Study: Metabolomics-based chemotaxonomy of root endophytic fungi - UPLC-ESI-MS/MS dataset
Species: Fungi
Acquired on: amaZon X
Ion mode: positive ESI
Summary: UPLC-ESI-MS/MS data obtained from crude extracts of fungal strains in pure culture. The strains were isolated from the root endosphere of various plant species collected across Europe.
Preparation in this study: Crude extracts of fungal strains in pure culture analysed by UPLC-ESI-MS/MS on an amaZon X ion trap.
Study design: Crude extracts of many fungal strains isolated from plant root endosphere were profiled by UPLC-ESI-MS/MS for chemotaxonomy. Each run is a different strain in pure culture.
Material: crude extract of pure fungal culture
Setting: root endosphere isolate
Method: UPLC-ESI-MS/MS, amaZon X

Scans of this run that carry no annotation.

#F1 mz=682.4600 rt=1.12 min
210.1000, 95 / 211.1490, 13
228.0987, 100 / 229.1498, 8
342.2046, 10 / 455.2123, 49
472.8292, 10 / 490.9906, 9
569.0911, 18 / 569.3016, 34
570.2976, 17 / 618.8286, 13
619.9586, 9 / 621.2922, 8
623.3036, 12 / 644.7803, 11
645.0608, 10 / 653.1160, 10
654.3092, 15 / 664.0714, 11
664.8727, 8 / 665.3183, 13

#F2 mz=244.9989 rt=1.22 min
120.0844, 100 / 125.0219, 6
139.9906, 4 / 144.1266, 4
145.1385, 3 / 157.1468, 3
159.0819, 3 / 161.1304, 9
171.0556, 3 / 180.9303, 7
182.9591, 3 / 185.1400, 9
186.2130, 68 / 200.0362, 15
201.0817, 6 / 207.0587, 4
214.9344, 6 / 217.1307, 47
225.0918, 8 / 226.1937, 4
227.0160, 14 / 228.0536, 12

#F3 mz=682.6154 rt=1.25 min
200.0750, 6 / 210.1107, 100
211.1366, 9 / 228.1588, 65
393.7605, 7 / 455.2635, 21
473.1945, 10 / 564.3391, 9
569.1839, 22 / 569.4056, 9
570.3201, 6 / 579.6956, 6
591.6658, 7 / 596.4369, 6
618.1159, 11 / 620.5798, 6
634.9192, 11 / 654.3024, 22
662.5956, 8 / 662.9832, 6
664.0777, 8 / 670.0530, 6

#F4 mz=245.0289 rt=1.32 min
120.0770, 100 / 124.9083, 13
135.0503, 6 / 137.0846, 5
144.0832, 14 / 161.1519, 10
172.1729, 10 / 183.1292, 12
185.1305, 9 / 186.2034, 84
186.9205, 5 / 187.1908, 6
196.9895, 5 / 200.0210, 5
201.0611, 28 / 209.1525, 17
215.0839, 19 / 216.1063, 11
217.1175, 52 / 225.0887, 16
227.0660, 17 / 228.0766, 8

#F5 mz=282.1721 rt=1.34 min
107.1065, 8 / 121.0883, 11
123.0753, 12 / 125.0875, 7
135.0687, 19 / 137.1645, 11
149.1094, 20 / 151.1093, 13
153.0683, 11 / 163.1133, 25
165.1693, 11 / 167.1548, 11
177.1176, 18 / 181.1675, 7
208.0451, 7 / 247.2289, 100
248.2163, 14 / 261.9638, 10
263.1450, 36 / 264.2247, 13
265.2128, 94 / 266.1998, 11

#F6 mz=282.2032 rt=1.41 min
109.1076, 19 / 111.1436, 14
121.1195, 9 / 123.1197, 7
125.1040, 9 / 135.1223, 23
149.1043, 22 / 150.1468, 10
151.1081, 8 / 163.0874, 14
165.1590, 8 / 170.1378, 6
177.1425, 23 / 191.1494, 12
245.1535, 21 / 247.2138, 100
248.2349, 23 / 261.9957, 8
263.2585, 30 / 264.1729, 13
265.2250, 85 / 266.1573, 16

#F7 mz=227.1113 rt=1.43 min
114.1104, 4 / 151.0882, 7
153.0703, 5 / 155.0846, 4
166.0902, 14 / 183.0433, 100
191.1391, 8 / 207.1741, 4
208.1008, 7 / 208.9962, 17

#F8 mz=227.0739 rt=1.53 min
114.0421, 4 / 117.1465, 3
122.9594, 4 / 135.0535, 6
137.1194, 4 / 150.9009, 4
167.1054, 9 / 183.0390, 100
199.2094, 5 / 201.8679, 8
207.1496, 4 / 208.0661, 13
208.7994, 5 / 209.1951, 15

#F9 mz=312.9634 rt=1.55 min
109.1117, 36 / 123.1091, 17
133.1003, 32 / 137.0948, 27
149.0715, 12 / 188.8656, 13
190.8968, 15 / 209.0503, 15
209.9986, 13 / 218.0684, 14
219.0747, 35 / 239.2590, 20
252.9868, 27 / 255.9385, 13
257.2378, 19 / 267.9673, 21
279.1720, 16 / 290.8827, 12
293.1509, 100 / 294.0336, 24
295.0126, 28 / 297.0708, 12

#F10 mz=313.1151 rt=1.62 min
109.0919, 61 / 111.0874, 35
123.0652, 34 / 125.0395, 53
137.0331, 40 / 218.9964, 42
237.2440, 52 / 251.0416, 45
251.9682, 31 / 255.8488, 33
257.1964, 65 / 266.9869, 32
269.0269, 41 / 280.0477, 34
281.0532, 30 / 282.0881, 36
287.8965, 28 / 290.0234, 29
293.0706, 100 / 294.2819, 29
295.0812, 67 / 309.0512, 35

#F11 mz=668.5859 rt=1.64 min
199.9609, 19 / 210.1460, 100
211.1266, 14 / 214.0691, 20
227.9992, 27 / 338.0595, 16
422.8032, 15 / 429.0429, 21
441.0695, 23 / 455.3560, 32
474.9594, 14 / 512.9919, 16
534.1780, 15 / 555.2902, 52
556.3865, 15 / 604.9238, 26
620.8780, 15 / 621.9102, 19
631.9404, 20 / 641.5301, 17
645.0541, 18 / 647.7123, 17

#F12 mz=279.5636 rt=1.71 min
133.0568, 6 / 148.9986, 6
157.0862, 34 / 162.0372, 7
165.0437, 8 / 170.1402, 14
171.0539, 28 / 172.0551, 8
181.0596, 13 / 191.0788, 7
201.0330, 6 / 217.0532, 4
220.9446, 11 / 223.0540, 5
235.1056, 13 / 242.9002, 7
243.0529, 7 / 261.0665, 9
262.0797, 10 / 263.2682, 5
264.0203, 100 / 266.9944, 5

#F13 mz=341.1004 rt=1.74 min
209.1363, 35 / 210.9992, 42
213.0754, 42 / 217.1817, 44
237.1642, 35 / 243.2408, 41
247.1811, 39 / 265.1874, 54
267.0763, 49 / 282.3239, 45
286.1155, 36 / 294.0978, 55
304.3243, 61 / 316.8262, 43
317.8221, 38 / 321.0380, 61
322.1621, 100 / 323.2082, 52
324.1536, 40 / 325.3589, 48
325.8834, 48 / 326.8375, 54

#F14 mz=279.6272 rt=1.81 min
121.0864, 8 / 157.0771, 51
167.0810, 24 / 170.0479, 21
171.0885, 61 / 181.0073, 14
189.1657, 9 / 208.0470, 11
219.0284, 10 / 221.2108, 9
233.9557, 13 / 234.9344, 11
245.0713, 8 / 246.9621, 8
260.2033, 12 / 261.1620, 17
262.0541, 9 / 263.1511, 20
264.0515, 100 / 265.0267, 13
265.2072, 8 / 269.0844, 10

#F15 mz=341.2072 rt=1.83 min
109.0232, 40 / 111.1454, 34
117.1343, 54 / 121.1020, 45
205.0455, 50 / 238.9760, 36
265.1915, 44 / 282.0061, 27
295.9930, 28 / 296.9358, 27
298.8871, 46 / 305.3031, 30
307.0540, 27 / 316.8657, 25
318.9246, 34 / 321.2758, 42
322.1380, 100 / 322.9591, 29
323.3856, 26 / 325.9303, 32
327.8616, 37 / 337.3038, 35

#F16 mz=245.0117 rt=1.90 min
120.0817, 100 / 144.0786, 6
147.9906, 6 / 151.0549, 6
157.0724, 7 / 160.9947, 6
167.0632, 11 / 172.0806, 6
182.9280, 5 / 186.1954, 78
187.0295, 9 / 187.2122, 11
199.0105, 7 / 199.9817, 9
201.1417, 8 / 213.0843, 6
215.1509, 18 / 217.0567, 76
224.9355, 20 / 225.9951, 11
226.1914, 8 / 227.0405, 10

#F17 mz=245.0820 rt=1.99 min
113.0618, 6 / 120.0765, 100
130.9583, 6 / 143.9729, 10
147.0845, 6 / 172.1470, 6
173.0530, 5 / 182.9661, 6
186.1838, 50 / 187.0120, 16
192.9904, 4 / 197.0394, 4
199.1140, 8 / 201.0771, 9
212.0218, 7 / 215.0378, 15
217.1336, 71 / 226.1508, 4
226.9064, 5 / 227.1538, 9
228.0355, 7 / 229.0052, 5

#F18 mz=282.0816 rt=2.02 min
109.0197, 5 / 111.1116, 16
121.1097, 11 / 125.0569, 5
128.1732, 8 / 135.0419, 10
136.9955, 8 / 149.1927, 23
163.1346, 9 / 167.1162, 6
179.0880, 5 / 191.1223, 9
209.0581, 6 / 221.1487, 6
226.2431, 5 / 245.1625, 10
247.2025, 100 / 248.1857, 6
262.0495, 5 / 263.1562, 15
264.1717, 6 / 265.1939, 65

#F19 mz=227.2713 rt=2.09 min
123.1157, 3 / 125.0573, 4
151.0732, 7 / 152.1157, 3
164.9666, 4 / 167.1157, 4
173.8345, 6 / 179.0495, 9
181.1062, 5 / 182.9922, 100
191.0158, 8 / 195.0844, 5
197.0183, 6 / 207.0773, 14
207.9353, 4 / 209.1406, 17

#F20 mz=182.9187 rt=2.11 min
113.9850, 6 / 137.1710, 40
139.8720, 48 / 141.9155, 31
142.0892, 19 / 143.0211, 21
159.8340, 44 / 162.8664, 10
163.0663, 100 / 164.0342, 15
175.0238, 26

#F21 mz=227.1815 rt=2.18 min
126.0841, 3 / 138.9594, 5
146.9906, 4 / 151.0316, 5
165.0288, 4 / 165.2149, 4
183.0236, 100 / 207.0320, 22
208.1117, 6 / 209.1085, 11

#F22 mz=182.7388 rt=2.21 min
121.0474, 5 / 134.9985, 47
137.0834, 28 / 139.8336, 8
141.9495, 73 / 158.0219, 24
159.8544, 38 / 163.0494, 100
163.9613, 44

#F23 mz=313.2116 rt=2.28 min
109.0359, 47 / 121.0531, 37
123.0226, 36 / 125.1462, 27
169.9975, 28 / 212.0733, 36
219.1554, 39 / 220.2088, 32
225.9813, 27 / 237.1642, 55
254.0800, 39 / 257.1103, 44
268.1395, 44 / 269.2394, 46
279.0756, 33 / 287.7489, 36
293.1215, 100 / 294.0999, 36
295.1423, 77 / 297.2658, 44
303.2844, 30 / 307.1156, 32

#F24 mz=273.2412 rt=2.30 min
143.0756, 24 / 144.0277, 100
145.1205, 8 / 161.1243, 4
228.1036, 6 / 253.2259, 3
254.3002, 4 / 255.1402, 29
256.0984, 45 / 257.1219, 5

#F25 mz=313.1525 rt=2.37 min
109.1343, 100 / 125.1469, 33
135.0201, 27 / 151.0238, 37
155.0219, 22 / 168.9763, 40
172.1545, 18 / 173.0942, 43
179.0218, 25 / 201.1631, 39
233.1330, 19 / 236.1779, 19
237.0927, 53 / 251.9277, 18
253.0969, 56 / 253.8635, 23
255.2408, 25 / 274.3363, 24
276.0714, 40 / 293.1235, 48
295.0918, 63 / 297.1808, 48

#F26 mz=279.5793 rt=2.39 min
101.0217, 13 / 111.0517, 9
122.0822, 14 / 129.1471, 10
134.9833, 12 / 145.0693, 19
149.0803, 9 / 157.0650, 90
171.0801, 65 / 172.0473, 16
177.0531, 9 / 186.0356, 9
188.1514, 15 / 219.9297, 12
221.0844, 15 / 245.1662, 20
259.9203, 13 / 261.1113, 41
263.2335, 11 / 264.0368, 100
264.9777, 12 / 277.8608, 11

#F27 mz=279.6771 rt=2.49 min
149.0525, 19 / 157.0749, 100
165.1273, 14 / 171.0343, 22
171.2100, 8 / 191.0222, 9
218.7721, 8 / 219.9664, 20
220.8930, 20 / 226.2094, 9
233.1100, 12 / 233.9751, 16
243.0451, 10 / 244.0636, 8
245.0921, 14 / 251.0432, 24
252.7442, 18 / 260.9792, 11
261.1864, 26 / 262.1077, 34
264.0125, 90 / 264.9634, 10

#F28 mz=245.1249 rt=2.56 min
120.0182, 84 / 143.9867, 20
161.0452, 10 / 173.0095, 11
173.1818, 13 / 183.0043, 12
185.1636, 15 / 186.2013, 100
189.0399, 21 / 198.0727, 9
201.0677, 23 / 203.1054, 10
209.0036, 22 / 209.2105, 14
215.0559, 32 / 217.1043, 69
225.0396, 14 / 225.2210, 11
225.9993, 22 / 227.0467, 28
228.0560, 16 / 228.9421, 11

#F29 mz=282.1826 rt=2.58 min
109.1410, 9 / 121.0720, 24
123.0459, 10 / 135.1118, 16
147.0502, 6 / 149.1607, 13
161.1014, 7 / 163.1347, 17
165.0758, 12 / 177.1461, 9
181.0789, 6 / 191.1493, 15
198.1985, 6 / 212.1639, 6
245.1494, 9 / 247.2008, 100
248.0819, 11 / 256.2097, 6
261.9901, 10 / 263.2552, 19
265.1763, 75 / 266.1991, 15

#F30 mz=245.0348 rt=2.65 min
102.0843, 6 / 120.0792, 77
130.0642, 7 / 144.1065, 12
153.0189, 6 / 185.1067, 8
186.2022, 100 / 187.0533, 7
201.0734, 9 / 203.9716, 14
207.0770, 9 / 210.8975, 11
215.1395, 33 / 217.0438, 58
217.2499, 9 / 225.0203, 12
226.1256, 22 / 226.9018, 6
227.1082, 11 / 227.9113, 7
229.0547, 6 / 230.8967, 7

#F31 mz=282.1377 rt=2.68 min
111.1216, 11 / 121.0800, 9
128.1290, 7 / 135.1341, 19
137.1632, 10 / 147.0983, 7
149.1670, 17 / 151.0845, 7
156.0774, 7 / 163.0730, 18
165.1374, 8 / 172.0827, 8
176.9741, 7 / 177.2145, 10
184.0658, 7 / 195.1092, 8
245.1282, 6 / 247.1829, 100
248.2711, 9 / 262.2632, 7
263.1469, 28 / 265.2136, 80

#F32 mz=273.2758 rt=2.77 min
143.0228, 11 / 144.0432, 100
145.0763, 6 / 187.0508, 3
226.9287, 3 / 227.8235, 7
254.0300, 6 / 255.1195, 26
256.0945, 34 / 257.1785, 4

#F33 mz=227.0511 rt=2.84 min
141.1516, 3 / 151.0096, 10
164.9925, 3 / 168.9589, 6
177.0471, 4 / 181.1313, 8
183.0280, 100 / 183.9991, 7
189.1156, 3 / 195.2112, 3
207.0039, 6 / 208.9603, 18

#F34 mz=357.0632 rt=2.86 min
133.0467, 86 / 176.8984, 23
177.9972, 35 / 225.0221, 27
251.1160, 27 / 263.1781, 29
265.2693, 41 / 269.1035, 28
270.1657, 24 / 285.1475, 46
295.0386, 22 / 295.2450, 22
296.1053, 24 / 311.7758, 22
312.0847, 26 / 313.9376, 36
321.0835, 22 / 336.2268, 25
337.1402, 48 / 338.0890, 61
339.2505, 100 / 340.1216, 25

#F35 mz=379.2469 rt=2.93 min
133.1635, 24 / 136.0371, 39
171.1158, 50 / 225.0426, 24
251.0834, 27 / 252.1335, 31
268.0381, 100 / 283.2721, 25
309.2865, 40 / 313.7999, 38
318.9486, 29 / 331.9351, 29
334.0150, 70 / 338.8717, 25
342.2031, 25 / 347.1545, 27
359.0219, 29 / 360.2135, 29
360.9554, 26 / 362.0445, 66
363.3950, 26 / 368.4305, 48

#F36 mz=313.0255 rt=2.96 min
107.1466, 23 / 109.0029, 48
123.0868, 74 / 133.0775, 82
145.0526, 64 / 167.1052, 25
169.0132, 24 / 181.0557, 27
207.0913, 44 / 237.1735, 25
240.2427, 39 / 251.0496, 100
251.9788, 42 / 265.0934, 27
265.8884, 38 / 266.9153, 30
283.1397, 34 / 293.1823, 57
293.8705, 27 / 294.1339, 54
295.1093, 78 / 296.1187, 43

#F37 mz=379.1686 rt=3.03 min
171.1163, 27 / 185.1731, 26
195.0896, 21 / 199.1578, 21
211.1584, 20 / 240.8346, 18
253.2485, 17 / 268.0381, 100
276.9122, 17 / 301.9294, 15
306.2094, 16 / 308.9594, 15
309.1661, 16 / 310.2161, 19
319.1382, 27 / 334.1518, 15
342.0458, 28 / 343.0992, 18
352.3219, 18 / 360.0970, 44
361.0545, 27 / 361.9602, 26

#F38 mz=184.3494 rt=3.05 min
140.0516, 39 / 142.0015, 33
149.9275, 18 / 153.1468, 21
153.9896, 9 / 159.8958, 77
160.0152, 32 / 164.8952, 100
166.0163, 8 / 178.8657, 62

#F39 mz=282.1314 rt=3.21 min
110.9868, 9 / 114.1284, 8
121.1048, 16 / 128.0883, 8
135.0934, 27 / 137.1312, 8
148.9781, 8 / 163.1697, 20
170.1466, 10 / 177.0849, 16
191.1159, 9 / 205.1814, 8
212.2317, 7 / 245.1627, 13
247.1998, 100 / 248.2234, 14
261.9562, 8 / 263.0969, 20
263.2750, 17 / 264.0521, 18
265.2197, 83 / 266.1863, 16

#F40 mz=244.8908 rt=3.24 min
120.0937, 81 / 144.0173, 8
158.9907, 10 / 161.0531, 5
172.8447, 5 / 185.0038, 6
186.2099, 100 / 187.2276, 15
187.9904, 11 / 188.9588, 5
198.9998, 8 / 200.0588, 15
203.0214, 5 / 209.1778, 4
211.1469, 5 / 215.1249, 19
217.0917, 92 / 225.0356, 24
226.1494, 5 / 226.9094, 11
227.2106, 14 / 228.1365, 5

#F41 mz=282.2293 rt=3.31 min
107.1283, 7 / 110.1180, 6
111.1352, 12 / 123.0872, 10
125.0834, 10 / 135.0530, 19
139.1596, 12 / 149.1350, 18
151.1904, 12 / 163.1736, 27
165.1147, 9 / 177.1011, 12
191.1059, 16 / 238.9646, 6
245.2228, 8 / 247.1886, 100
248.1700, 14 / 263.1715, 23
264.1632, 6 / 265.1934, 97
266.0962, 6 / 266.2998, 7

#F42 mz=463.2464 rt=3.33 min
229.1310, 3 / 318.1209, 6
336.1537, 7 / 368.0160, 4
383.0333, 3 / 383.2420, 4
399.1808, 9 / 400.1424, 5
415.9755, 3 / 417.1835, 41
418.2001, 13 / 419.2190, 4
423.4907, 3 / 425.9515, 5
427.1379, 8 / 435.1842, 55
435.8370, 3 / 436.1869, 12
444.0293, 6 / 445.1721, 100
446.2029, 25 / 447.2067, 7

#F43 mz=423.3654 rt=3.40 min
240.0983, 37 / 252.8968, 32
260.9701, 29 / 318.1367, 60
334.8655, 33 / 346.2717, 28
350.0883, 42 / 360.0221, 68
362.1604, 57 / 377.8665, 30
379.1514, 100 / 379.9468, 36
386.9011, 35 / 389.2350, 48
398.7348, 32 / 403.6896, 28
403.9836, 97 / 405.1278, 93
405.3353, 34 / 405.9143, 27
406.1338, 38 / 407.0555, 67

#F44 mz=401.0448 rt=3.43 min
133.0640, 100 / 145.0829, 51
146.9820, 17 / 163.0968, 11
171.0471, 15 / 177.0515, 16
188.9522, 20 / 195.0263, 50
207.0477, 45 / 215.0357, 16
239.1447, 14 / 251.1107, 42
269.0051, 11 / 295.1229, 37
313.0847, 42 / 339.1476, 26
341.0544, 12 / 357.1562, 33
358.1168, 13 / 381.1133, 21
383.0298, 20 / 383.9837, 19

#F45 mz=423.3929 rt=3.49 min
188.9609, 21 / 219.1680, 15
256.1647, 22 / 259.0533, 17
310.3040, 16 / 312.8988, 20
329.0231, 15 / 338.0829, 15
341.1736, 22 / 352.0843, 15
353.8354, 18 / 362.0514, 22
379.1519, 100 / 380.1159, 19
381.9627, 15 / 386.0844, 16
393.2389, 20 / 394.8991, 15
404.1983, 37 / 405.0638, 66
406.1217, 20 / 407.1437, 17

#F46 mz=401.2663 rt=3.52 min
133.0530, 100 / 145.0407, 54
147.0628, 17 / 151.1129, 9
163.0981, 16 / 164.0682, 8
171.0859, 10 / 177.0715, 25
189.0910, 30 / 195.0625, 24
207.1013, 41 / 215.1125, 18
239.1177, 18 / 251.0735, 57
295.0776, 16 / 313.1136, 43
339.1134, 18 / 357.1670, 54
382.1317, 11 / 383.1877, 25
384.1777, 9 / 399.2464, 8

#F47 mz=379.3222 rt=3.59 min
151.0677, 24 / 159.1054, 50
177.9905, 23 / 198.1209, 29
223.0669, 30 / 253.1597, 54
269.2095, 23 / 293.1832, 44
295.1762, 28 / 302.8775, 29
307.1261, 26 / 320.0245, 41
330.0094, 37 / 334.2507, 33
335.0286, 27 / 344.0965, 31
345.1472, 29 / 359.2520, 32
360.2554, 92 / 361.1649, 100
362.0933, 43 / 375.6726, 26

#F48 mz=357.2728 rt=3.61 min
101.0867, 13 / 133.0755, 100
145.0882, 53 / 146.1399, 17
163.0528, 11 / 177.0388, 32
177.2103, 10 / 189.0853, 28
195.0604, 20 / 207.0937, 30
215.0675, 10 / 251.1059, 32
252.1262, 9 / 257.0873, 18
269.1082, 18 / 295.0059, 13
313.1844, 24 / 337.1247, 16
338.1534, 21 / 339.0642, 45
339.6760, 11 / 340.0575, 12

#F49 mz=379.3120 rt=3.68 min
145.1155, 16 / 195.1878, 13
197.8672, 13 / 252.0608, 15
269.0968, 18 / 283.1498, 12
289.0262, 23 / 309.1466, 12
319.0966, 25 / 328.3970, 14
331.8487, 12 / 332.1953, 13
333.9767, 16 / 334.2026, 15
336.2716, 12 / 337.1829, 18
343.1074, 17 / 347.0648, 13
360.0579, 100 / 361.1365, 27
362.0154, 26 / 377.1264, 22

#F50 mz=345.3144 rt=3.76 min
169.0584, 19 / 313.0709, 100
314.0561, 16 / 327.0759, 8

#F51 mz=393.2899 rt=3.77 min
216.0750, 34 / 217.1023, 4
300.0861, 100 / 301.0907, 15
333.0493, 6 / 343.0544, 9
361.0424, 26 / 362.0835, 4
374.1237, 3 / 375.0717, 38
376.0870, 6

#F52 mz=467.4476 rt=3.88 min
219.0841, 8 / 224.9595, 7
257.0111, 21 / 287.2436, 6
317.0901, 10 / 326.8980, 11
334.3346, 6 / 340.2742, 8
350.8656, 10 / 361.0987, 28
379.1083, 8 / 384.0528, 7
388.9278, 7 / 405.3108, 10
423.1120, 100 / 431.0315, 6
448.0651, 26 / 448.3094, 10
449.2441, 9 / 450.1744, 7
451.2006, 36 / 456.0537, 17

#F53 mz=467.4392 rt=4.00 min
215.0327, 12 / 228.9907, 7
272.9910, 18 / 291.0844, 10
307.0214, 7 / 317.0539, 17
335.1157, 15 / 340.1469, 6
347.4286, 13 / 361.1906, 17
378.8657, 18 / 380.1156, 11
402.0846, 6 / 408.1160, 4
423.1596, 100 / 424.2413, 12
432.9279, 4 / 439.0840, 8
448.2660, 15 / 448.9758, 34
449.3299, 6 / 451.2813, 23

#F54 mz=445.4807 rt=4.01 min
133.0648, 96 / 145.0633, 90
171.1195, 12 / 177.0594, 100
189.0979, 35 / 195.0573, 32
207.0309, 16 / 215.1006, 38
221.1099, 26 / 233.0264, 14
239.1155, 42 / 251.1063, 60
295.1215, 66 / 313.0764, 9
339.1600, 40 / 357.1075, 83
358.1222, 13 / 383.1846, 15
384.2115, 9 / 401.1492, 96
402.2404, 24 / 427.2620, 20

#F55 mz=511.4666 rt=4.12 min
199.0009, 9 / 221.9907, 15
287.0841, 4 / 301.0532, 9
303.1467, 9 / 335.3967, 9
339.1850, 6 / 360.9962, 7
379.1321, 13 / 406.2408, 6
421.2090, 5 / 423.1989, 31
449.0620, 25 / 450.3181, 6
464.9904, 4 / 467.2108, 100
468.2079, 30 / 491.9781, 11
492.2734, 7 / 493.2903, 29
493.8102, 8 / 504.6806, 11

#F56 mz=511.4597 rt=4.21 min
208.1158, 11 / 230.9904, 5
261.9905, 7 / 317.1382, 30
320.1466, 6 / 337.1159, 13
341.1158, 6 / 361.1127, 20
370.9594, 16 / 379.0845, 5
380.0843, 12 / 449.2332, 17
450.1158, 6 / 460.1471, 11
467.1758, 100 / 467.3445, 39
468.1620, 16 / 487.0217, 4
492.0744, 9 / 493.1785, 25
494.1799, 8 / 495.0709, 22

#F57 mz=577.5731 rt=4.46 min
177.0144, 51 / 189.0476, 26
215.1149, 56 / 221.0665, 81
230.9958, 25 / 239.0899, 65
251.0899, 20 / 259.0459, 20
260.2132, 40 / 283.0699, 35
295.0135, 37 / 303.0693, 27
339.1281, 69 / 383.2288, 20
427.1529, 42 / 445.2844, 57
489.2919, 100 / 490.3541, 28
533.1472, 64 / 533.3136, 18
534.1904, 21 / 559.1857, 30

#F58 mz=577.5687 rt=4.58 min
171.0815, 24 / 177.0399, 100
189.0117, 27 / 214.9792, 41
215.1846, 29 / 221.0671, 40
239.2002, 59 / 251.0899, 38
259.0979, 51 / 284.1881, 26
295.1091, 45 / 309.1526, 27
327.2831, 26 / 339.0969, 49
383.1458, 42 / 427.2562, 44
489.1262, 73 / 515.1006, 24
533.2355, 90 / 539.9598, 25
557.9727, 29 / 561.0896, 25

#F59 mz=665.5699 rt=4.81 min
189.0701, 24 / 215.0110, 22
239.1178, 20 / 265.0757, 33
283.0915, 17 / 295.0748, 30
327.2153, 36 / 339.0893, 34
371.1603, 31 / 383.0716, 22
427.1659, 43 / 427.3014, 16
428.1427, 18 / 431.0085, 20
489.2588, 15 / 498.2680, 18
533.2345, 37 / 577.2369, 44
608.3636, 27 / 612.8060, 31
621.2697, 100 / 647.0557, 32

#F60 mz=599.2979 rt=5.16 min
215.0116, 19 / 263.1784, 19
361.1280, 23 / 371.0594, 28
374.2092, 18 / 423.1553, 20
427.0652, 20 / 477.2717, 18
493.2255, 17 / 496.1498, 25
527.9594, 21 / 537.1476, 16
555.2155, 100 / 556.2234, 30
563.1199, 22 / 565.1038, 27
567.1161, 23 / 580.1218, 31
581.1409, 50 / 582.0806, 17
588.5541, 26 / 592.0220, 17

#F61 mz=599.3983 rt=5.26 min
236.9301, 31 / 295.9912, 25
345.3984, 34 / 406.0615, 22
467.2646, 51 / 492.9301, 22
511.1749, 40 / 521.0793, 24
534.9622, 37 / 553.1327, 24
553.9761, 27 / 555.2322, 100
556.2439, 35 / 557.2843, 38
564.9438, 26 / 579.9055, 33
580.2808, 23 / 580.9238, 34
581.2128, 64 / 582.2201, 38
583.1556, 33 / 588.1782, 27

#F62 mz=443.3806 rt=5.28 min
132.9934, 23 / 177.0765, 28
214.0981, 28 / 236.0784, 36
258.0874, 20 / 260.0297, 20
281.0425, 21 / 295.0726, 20
310.1082, 22 / 327.2180, 20
335.1296, 24 / 399.1723, 30
409.9833, 25 / 421.2058, 24
423.0910, 19 / 423.9044, 27
424.1496, 47 / 425.1334, 76
426.2111, 100 / 427.2693, 37
432.7286, 43 / 433.2089, 43

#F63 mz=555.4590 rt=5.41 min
240.1373, 20 / 295.1400, 24
308.1021, 27 / 317.1202, 22
379.1891, 20 / 392.0495, 58
393.0895, 22 / 467.2786, 27
479.1195, 30 / 491.8693, 20
493.1515, 53 / 494.1602, 25
509.9789, 25 / 511.1644, 82
512.2552, 34 / 515.9408, 28
520.0812, 22 / 536.0647, 100
537.2178, 61 / 538.1315, 36
539.1130, 24 / 540.1231, 20
